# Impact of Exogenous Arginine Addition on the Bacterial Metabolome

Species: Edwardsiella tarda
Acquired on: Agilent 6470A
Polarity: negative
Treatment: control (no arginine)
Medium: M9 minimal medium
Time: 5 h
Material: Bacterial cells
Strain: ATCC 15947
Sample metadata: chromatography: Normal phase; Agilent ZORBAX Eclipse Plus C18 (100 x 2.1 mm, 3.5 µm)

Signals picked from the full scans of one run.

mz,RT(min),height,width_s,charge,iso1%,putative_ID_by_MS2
817.465,9.00,2.7e7,4,1,42,
461.304,9.00,1.5e7,6,-,-,
468.288,9.00,6.4e6,5,-,-,
493.256,9.00,1.7e7,5,1,24,LPG 17:2; C23H43O9P [M-H]-
214.048,9.01,9.1e6,6,-,-,
269.239,9.01,6.3e6,7,-,-,
421.068,9.02,1.0e7,3,1,22,
929.565,9.03,3.0e8,5,1,52,
1394.850,9.03,1.3e7,5,1,74,
103.286,9.03,9.2e6,5,-,-,
464.278,9.04,6.5e9,6,1,22,
267.233,9.04,3.9e8,7,1,18,
116.070,9.04,7.4e7,5,-,-,
116.072,9.04,3.0e7,5,-,-,
421.396,9.04,1.8e7,3,1,24,
116.320,9.04,1.6e7,7,-,-,
421.183,9.04,6.2e6,12,-,-,
116.323,9.04,5.9e6,5,-,-,
421.085,9.04,1.5e7,9,-,-,
886.523,9.05,1.7e8,6,1,49,
564.202,9.05,3.7e7,7,1,34,
538.314,9.05,1.4e7,4,1,24,
943.580,9.05,8.1e6,4,1,47,
522.283,9.05,1.4e7,5,1,32,C24H45NO9P-
506.286,9.05,8.1e6,4,1,30,
478.292,9.06,7.7e7,5,1,26,
105.309,9.06,3.9e7,5,-,-,
521.160,9.06,2.5e7,7,1,29,
421.286,9.06,1.0e7,2,-,-,
900.539,9.06,6.9e6,4,1,44,
421.270,9.07,4.0e7,10,-,-,
253.217,9.09,4.0e8,11,1,18,
626.331,9.09,1.4e8,6,1,31,C28H53NO12P-
421.236,9.10,3.8e9,11,1,21,C20H38O7P-
843.480,9.10,6.7e7,8,1,44,C40H77O14P2-
105.309,9.10,4.2e7,5,-,-,
450.262,9.10,1.6e7,7,1,23,LPE 16:1; C21H42NO7P [M-H]-
105.560,9.10,8.5e6,11,-,-,
489.222,9.11,4.9e7,6,1,24,C21H39NaO9P-
596.320,9.11,3.1e7,5,1,28,
293.179,9.11,1.2e7,14,-,-,C14H29O4S-
422.272,9.11,6.9e6,10,-,-,
874.523,9.12,3.9e7,4,1,49,
423.833,9.13,1.0e7,7,-,-,
418.663,9.13,1.0e7,7,-,-,
552.202,9.13,6.1e6,5,1,38,
452.278,9.14,1.1e9,5,1,27,
255.232,9.14,7.5e7,5,1,16,
520.265,9.14,2.6e7,4,1,22,
905.565,9.14,1.3e7,4,1,53,C42H87N2O14P2-
113.069,9.14,1.3e7,5,-,-,
130.943,9.15,6.0e7,5,-,-,
105.311,9.16,3.0e7,6,-,-,
112.984,9.16,1.9e7,7,3,16,
917.565,9.16,1.8e7,7,1,45,
105.312,9.16,1.2e7,2,-,-,
116.069,9.16,2.6e7,2,-,-,
536.298,9.16,2.1e7,4,1,24,
325.183,9.16,1.2e7,17,-,-,C18H29O3S-
614.331,9.16,1.1e7,4,1,29,
131.943,9.16,7.6e6,11,1,8,
521.298,9.16,7.2e6,4,1,25,
421.173,9.16,5.7e6,3,-,-,
532.265,9.17,3.4e7,5,1,25,
435.209,9.17,6.2e6,7,1,26,
564.202,9.21,3.9e7,9,1,38,
529.302,9.21,6.7e6,4,1,39,
461.302,9.23,2.2e7,3,-,-,
464.278,9.23,7.2e9,7,1,21,
929.566,9.23,3.8e8,5,1,50,C44H87N2O14P2-
116.069,9.23,7.9e7,7,-,-,
116.072,9.23,3.2e7,7,-,-,
116.320,9.23,1.8e7,7,-,-,
1394.850,9.23,1.7e7,5,1,73,
103.286,9.23,1.2e7,5,-,-,
116.323,9.23,7.5e6,6,-,-,
267.233,9.24,1.6e8,7,1,20,
196.037,9.24,7.0e6,7,-,-,
538.315,9.25,1.9e7,5,1,31,
464.084,9.26,3.1e7,3,1,21,
464.318,9.27,6.5e7,7,1,22,
464.474,9.27,2.4e7,7,-,-,
464.217,9.27,1.2e7,7,1,17,
492.272,9.27,1.2e7,8,-,-,
506.286,9.27,1.2e7,5,1,23,
464.351,9.27,9.6e6,5,-,-,
464.106,9.27,1.7e7,2,1,20,
943.580,9.28,1.2e7,5,1,59,
886.523,9.28,8.4e7,5,1,44,
522.283,9.28,1.2e7,5,1,32,C24H45NO9P-
520.303,9.28,8.6e6,4,1,23,C25H47NO8P-
105.309,9.30,3.1e7,3,-,-,
521.160,9.30,1.5e7,6,1,35,
421.406,9.31,8.0e6,4,-,-,
917.565,9.32,2.4e7,4,1,51,
421.236,9.33,3.0e9,10,1,21,C20H38O7P-
478.294,9.33,3.5e8,5,1,26,
843.480,9.33,4.0e7,7,1,45,C40H77O14P2-
105.309,9.33,3.4e7,9,-,-,
132.922,9.33,1.7e7,17,-,-,
105.311,9.33,1.3e7,9,-,-,
900.538,9.33,8.8e6,6,1,45,
552.202,9.33,8.3e6,5,1,40,
105.560,9.33,6.7e6,10,-,-,
452.278,9.34,1.5e9,5,1,25,
874.523,9.34,4.6e7,4,1,49,
905.565,9.34,2.2e7,4,1,46,C42H87N2O14P2-
397.241,9.34,1.9e7,4,1,24,
113.069,9.34,1.7e7,4,-,-,
281.248,9.34,1.6e7,5,1,23,
255.232,9.35,3.2e7,5,1,20,
113.072,9.35,7.0e6,4,-,-,
130.943,9.36,6.4e7,28,-,-,
421.288,9.36,1.1e7,10,-,-,
421.193,9.36,7.9e6,10,-,-,
116.919,9.36,6.9e6,17,-,-,
520.264,9.37,2.6e7,6,1,30,
424.244,9.38,1.8e7,13,1,17,
492.272,9.38,1.1e7,5,-,-,
100.932,9.38,1.8e7,10,-,-,
421.085,9.38,1.1e7,8,-,-,
489.223,9.42,7.7e7,8,1,22,C21H39NaO9P-
450.262,9.42,9.8e6,24,-,-,LPE 16:1; C21H42NO7P [M-H]-
557.210,9.42,8.5e6,8,1,23,
421.270,9.44,1.5e7,4,-,-,
112.984,9.45,4.8e7,15,-,-,
123.818,9.46,6.6e6,3,-,-,
152.995,9.51,8.2e6,6,1,5,
281.248,9.54,1.0e7,5,1,20,
478.294,9.55,4.9e8,5,1,29,
546.281,9.55,2.5e7,5,1,28,
449.230,9.55,1.1e7,7,1,24,
100.932,9.56,1.5e7,3,-,-,
108.813,9.58,9.2e6,2,-,-,
409.236,9.59,3.8e7,11,1,22,C19H38O7P-
563.259,9.59,2.3e7,11,1,25,
495.273,9.60,1.7e9,6,1,28,
483.273,9.60,2.3e8,6,1,24,
506.287,9.60,7.9e7,4,1,24,
447.251,9.60,4.9e7,5,1,23,
123.818,9.60,1.9e7,10,-,-,
339.199,9.60,1.9e7,5,1,18,
560.299,9.60,1.1e7,5,1,27,
495.473,9.60,9.7e6,5,1,23,
523.267,9.60,9.2e6,5,1,37,
123.821,9.60,8.7e6,5,-,-,
495.063,9.60,7.9e6,3,1,30,
991.555,9.60,7.2e6,3,1,43,
337.205,9.60,6.6e6,4,1,18,C16H33O5S-
492.272,9.61,4.8e7,5,1,24,
931.533,9.61,3.1e7,4,1,52,
491.996,9.61,6.3e6,4,-,-,
435.297,9.62,2.1e7,9,-,-,
509.287,9.63,3.3e7,7,1,30,
435.317,9.63,1.1e7,5,-,-,
435.432,9.63,8.0e6,3,-,-,
269.239,9.64,1.4e7,19,-,-,
185.021,9.65,1.1e7,20,-,-,
900.538,9.65,7.1e6,13,1,56,
871.512,9.65,2.8e8,11,1,47,C42H81O14P2-
437.980,9.65,2.7e7,2,-,-,
432.549,9.65,2.6e7,2,-,-,
108.815,9.66,3.6e7,18,-,-,
893.494,9.66,2.7e7,14,-,-,
535.176,9.66,1.7e7,11,1,38,
109.066,9.66,8.1e6,18,-,-,
433.543,9.66,5.8e6,2,-,-,
435.252,9.67,8.0e9,18,1,20,C21H40O7P-
267.233,9.67,7.3e8,19,1,21,
108.813,9.67,8.7e7,19,-,-,
109.064,9.67,1.8e7,18,-,-,
436.290,9.67,1.4e7,20,-,-,
914.554,9.67,9.4e6,5,1,49,
435.288,9.70,6.3e7,8,-,-,
857.496,9.70,2.2e7,12,1,48,
375.274,9.70,9.9e6,4,1,23,
436.298,9.70,6.9e6,19,-,-,
267.249,9.70,6.1e6,16,-,-,
267.153,9.70,5.9e6,10,-,-,
435.196,9.72,2.1e7,12,1,23,
894.498,9.72,1.2e7,14,-,-,
435.176,9.72,1.3e7,4,-,-,
435.308,9.74,2.4e7,3,-,-,
432.554,9.74,1.5e7,3,-,-,
437.975,9.74,1.4e7,4,-,-,
435.184,9.74,1.2e7,2,-,-,
503.238,9.78,1.7e8,29,1,24,
971.782,9.78,6.3e6,11,1,63,
435.409,9.81,2.3e7,6,1,22,
581.526,9.82,1.0e7,17,1,40,
435.418,9.83,3.9e7,7,1,20,
132.922,9.83,1.8e7,17,-,-,
432.563,9.83,8.4e6,3,-,-,
437.965,9.83,8.3e6,3,-,-,
435.075,9.84,2.4e7,5,-,-,
375.274,9.85,5.7e7,5,1,22,
100.932,9.85,2.5e7,21,-,-,
132.922,9.85,2.1e7,18,-,-,
435.308,9.85,2.1e7,5,-,-,
110.974,9.85,1.8e7,11,-,-,
116.919,9.85,1.1e7,46,-,-,
131.943,9.86,1.2e7,44,-,-,
435.177,9.86,9.5e6,3,-,-,
435.186,9.87,1.5e7,5,1,22,
365.246,9.87,9.7e6,5,1,25,
435.327,9.87,9.5e6,6,-,-,
492.310,9.89,1.0e9,5,1,31,
295.264,9.89,5.9e7,5,1,19,
928.570,9.90,4.1e7,5,1,50,
560.296,9.90,2.8e7,5,1,28,
123.077,9.90,1.1e7,5,-,-,
985.627,9.90,1.1e7,4,1,55,
435.409,9.91,1.5e7,3,-,-,
506.324,9.91,1.1e7,4,1,25,
654.363,9.92,6.5e6,5,1,35,
112.984,9.94,3.9e7,10,-,-,
435.073,9.94,9.1e6,2,-,-,
255.233,9.97,7.8e7,5,1,17,
480.308,9.97,3.1e7,4,1,28,
491.238,9.97,2.8e7,5,1,22,
423.253,9.98,7.0e8,6,1,25,
859.512,9.98,2.2e7,6,1,47,
105.813,9.98,7.8e6,5,-,-,
432.553,9.99,1.1e7,4,-,-,
435.074,10.00,1.7e7,3,-,-,
435.306,10.00,7.3e6,2,-,-,
435.196,10.02,1.2e7,7,1,22,
435.088,10.02,3.3e7,3,-,-,
435.238,10.03,9.2e7,2,-,-,
436.093,10.05,5.8e6,4,3,96,
435.425,10.05,2.8e7,8,1,20,
100.932,10.06,2.3e7,10,-,-,
435.096,10.06,1.1e7,2,-,-,
435.307,10.07,1.3e7,7,1,16,
928.570,10.08,7.0e7,5,1,53,
560.296,10.08,3.2e7,6,1,27,
535.176,10.08,8.2e6,11,1,33,
950.551,10.08,7.5e6,6,1,45,
492.310,10.09,1.3e9,5,1,29,
985.628,10.09,2.2e7,4,1,57,
123.077,10.09,1.6e7,5,-,-,
492.106,10.09,7.6e6,5,1,25,
123.080,10.09,6.0e6,4,-,-,
295.264,10.09,2.4e7,5,1,24,
437.982,10.09,9.1e6,5,-,-,
592.233,10.10,5.8e6,5,-,-,
435.425,10.14,2.3e7,2,-,-,
506.324,10.14,1.8e7,5,1,23,
437.975,10.14,1.2e7,2,-,-,
432.553,10.14,1.2e7,2,-,-,
435.186,10.14,6.6e6,9,-,-,
116.927,10.15,3.5e7,3,-,-,
435.411,10.16,1.7e7,3,1,20,
435.196,10.16,1.1e7,5,-,-,
432.547,10.17,1.1e7,7,-,-,
480.309,10.19,4.6e7,4,1,24,
437.982,10.19,1.1e7,7,-,-,
100.932,10.21,2.5e7,6,-,-,
435.417,10.22,2.1e7,7,1,20,
509.288,10.22,1.6e7,16,1,26,
639.214,10.22,1.2e7,16,1,27,
435.096,10.22,1.0e7,5,-,-,
571.226,10.23,2.4e7,25,1,26,
435.307,10.25,7.9e6,4,-,-,
335.220,10.32,2.0e7,4,1,19,
255.233,10.41,9.6e7,4,1,18,
323.220,10.41,3.9e7,5,1,18,
355.157,10.41,8.6e6,5,1,24,
391.208,10.41,7.2e6,4,1,22,
533.454,10.41,5.8e6,4,1,40,
459.194,10.42,5.8e6,6,1,24,
491.239,10.51,2.3e7,15,1,25,
463.246,10.51,1.3e7,13,-,-,
144.922,10.51,6.4e6,15,-,-,
424.256,10.52,5.9e7,17,1,15,
403.306,10.55,4.3e7,5,1,24,
281.248,10.63,2.7e7,10,1,20,
492.273,10.64,8.0e6,40,2,45,
449.268,10.65,1.6e8,15,1,28,C22H42O7P-
517.254,10.66,1.9e7,15,1,24,C23H43NaO9P-
115.920,10.71,1.7e8,5,1,0,
100.932,10.71,4.6e7,9,-,-,
132.922,10.71,4.2e7,9,-,-,
116.920,10.71,2.0e7,9,1,8,
113.925,10.71,7.7e6,9,-,-,
101.932,10.71,6.5e6,9,1,7,
130.943,10.72,1.8e8,5,1,1,
403.307,10.72,1.4e8,5,1,27,
131.943,10.72,2.2e7,8,1,8,
393.277,10.72,1.3e7,5,1,24,
457.226,10.72,1.1e7,5,1,30,
128.948,10.72,9.2e6,8,-,-,
489.277,10.72,6.2e6,9,1,32,
773.589,10.72,5.7e6,4,1,62,
115.920,10.73,1.6e8,2,1,0,
115.920,10.76,1.5e8,2,-,-,
452.922,10.93,1.7e7,53,1,9,
520.910,10.93,1.3e7,48,-,-,
588.897,10.93,9.4e6,47,-,-,
112.986,10.97,6.1e6,5,-,-,
473.283,11.04,4.9e7,11,1,32,C28H42O4P-
190.928,11.04,6.0e6,2,-,-,
449.268,11.08,1.6e8,12,1,26,C22H42O7P-
517.254,11.08,2.7e7,11,1,26,C23H43NaO9P-
585.242,11.08,7.7e6,11,1,28,
112.985,11.13,9.4e7,3,-,-,
248.960,11.14,3.6e7,59,-,-,
316.948,11.14,3.5e7,55,-,-,
384.935,11.14,2.3e7,53,1,7,
609.557,11.14,5.9e6,13,1,42,
112.984,11.17,9.6e7,11,-,-,
180.972,11.17,2.0e7,62,-,-,
295.264,11.19,1.1e7,5,1,20,
523.304,11.26,3.7e7,11,1,28,
419.239,11.27,7.4e6,5,1,21,
283.265,11.28,4.9e7,5,1,20,
351.252,11.28,2.0e7,5,1,21,C19H36NaO4-
112.985,11.32,8.7e7,2,-,-,
514.893,11.41,7.1e6,15,1,10,
378.918,11.42,1.9e7,25,1,7,
446.905,11.42,1.0e7,17,1,8,
310.931,11.53,2.5e7,32,-,-,
508.876,11.53,1.1e7,25,1,9,
576.863,11.53,6.4e6,21,-,-,
440.888,11.56,1.9e7,27,-,-,
174.959,11.57,9.0e6,21,-,-,
505.281,11.61,7.4e6,25,2,53,
492.273,11.63,1.1e7,23,2,48,
288.936,11.63,7.0e6,31,1,15,
502.859,11.64,8.1e6,25,1,10,
570.847,11.67,7.5e6,24,-,-,
523.305,11.79,5.0e7,8,1,27,
463.284,11.90,3.2e8,7,1,28,
531.270,11.90,2.4e7,7,1,28,
593.241,11.90,1.3e7,7,1,25,
295.264,11.92,3.2e7,7,1,21,
